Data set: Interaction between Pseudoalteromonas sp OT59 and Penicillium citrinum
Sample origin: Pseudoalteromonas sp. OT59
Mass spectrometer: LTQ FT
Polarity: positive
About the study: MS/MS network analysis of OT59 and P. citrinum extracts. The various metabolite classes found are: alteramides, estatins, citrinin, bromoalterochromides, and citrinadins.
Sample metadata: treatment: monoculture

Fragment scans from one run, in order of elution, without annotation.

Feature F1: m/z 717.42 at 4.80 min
534.2510:40 598.3715:23 600.3401:24 601.2828:26 602.2111:52 603.2181:31 638.2294:25 639.1184:25 644.3424:31 656.3598:32 658.3618:66 672.4692:34 673.4355:27 674.2701:23 680.3914:46 698.4041:74 699.2300:100 700.1952:52

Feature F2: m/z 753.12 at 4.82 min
551.3907:18 615.6890:4 621.3732:5 631.5821:100 632.6101:12 639.3150:4 679.6599:5 680.2816:28 681.3199:10 694.1204:5 707.5416:3 708.2333:6 709.3372:5 716.1855:6 734.3977:8 735.4817:15 736.3673:49 751.5845:12

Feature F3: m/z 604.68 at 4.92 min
483.4686:17 484.4644:100 485.8371:15 486.6910:13 487.9902:16 488.7263:23 524.3927:32 543.3640:13 544.1617:27 546.3715:36 559.3937:14 560.3611:12 561.2943:15 568.3380:40 574.3000:11 585.6322:13 586.2485:60 587.2842:23

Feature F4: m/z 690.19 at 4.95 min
509.3638:23 527.1984:27 576.4438:12 612.1022:13 615.2828:12 629.2221:45 630.4682:16 631.4521:22 632.2694:12 645.2997:17 646.3876:31 647.2994:19 653.1875:25 662.4930:14 670.1910:15 671.3612:86 672.2267:100 673.1149:15

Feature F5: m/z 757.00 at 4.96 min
624.2126:4 639.9996:5 641.2373:3 642.2699:9 658.9494:3 678.3438:3 684.2507:6 685.2098:6 695.2561:3 697.2938:3 698.3624:7 712.1633:8 713.0997:9 719.4945:3 737.6993:6 738.5731:16 739.2992:100 740.2123:14

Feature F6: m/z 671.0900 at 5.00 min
328.1627:9 517.3983:6 539.1923:23 540.2999:8 551.9482:6 554.2133:21 556.3151:8 557.4128:8 609.9219:7 612.4218:28 613.3433:10 627.4180:6 633.8491:19 634.5132:16 651.7900:11 652.3981:100 653.3770:41 654.1708:27

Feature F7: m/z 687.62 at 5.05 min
499.3302:45 517.1728:62 518.3571:24 555.3103:95 556.1722:39 568.8355:21 571.1874:24 612.3833:29 628.4795:40 629.2477:22 630.4182:19 642.4673:19 643.5206:38 650.3804:21 651.1820:21 668.4792:100 669.4577:69 670.2895:37

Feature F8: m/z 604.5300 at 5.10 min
483.4627:100 484.5804:22 488.3173:6 499.4861:6 523.4067:26 524.5206:6 543.4370:3 544.4695:4 546.3550:7 559.2340:6 560.2731:7 562.5363:4 567.5557:3 568.3764:11 573.6909:3 585.6273:9 586.3467:14 587.4832:3

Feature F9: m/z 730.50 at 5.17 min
517.3915:31 555.3105:51 613.0948:100 614.0844:24 616.2880:27 643.3305:21 649.4633:23 669.2316:86 670.3432:54 671.3713:71 672.3990:43 673.4645:25 685.5443:20 686.6724:28 693.2621:34 711.4182:66 712.4426:71 713.2136:26

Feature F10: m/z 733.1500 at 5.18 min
614.1793:32 616.4166:32 617.3297:19 618.1570:32 619.1832:18 670.5620:18 671.6904:19 672.4374:34 674.3109:36 675.3701:20 688.4475:31 689.7509:28 696.1605:50 696.9516:18 703.4769:21 714.2906:75 715.2565:100 716.1544:34

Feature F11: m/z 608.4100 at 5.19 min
293.2991:11 476.3455:18 515.5579:14 528.4557:15 532.9957:43 547.5548:22 548.4994:14 549.3628:31 550.2305:26 551.3840:16 563.3825:26 564.5372:14 569.2679:14 571.3130:26 572.4014:34 589.3029:67 590.3597:100 591.2611:16

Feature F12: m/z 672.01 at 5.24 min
516.9859:17 535.2224:17 553.0821:8 555.3456:100 559.3098:11 574.5103:10 575.4722:9 598.3518:9 611.1121:16 613.1709:66 614.3906:16 627.5437:13 633.1846:13 635.3008:29 636.4933:9 653.4093:100 654.2756:62 655.1602:13
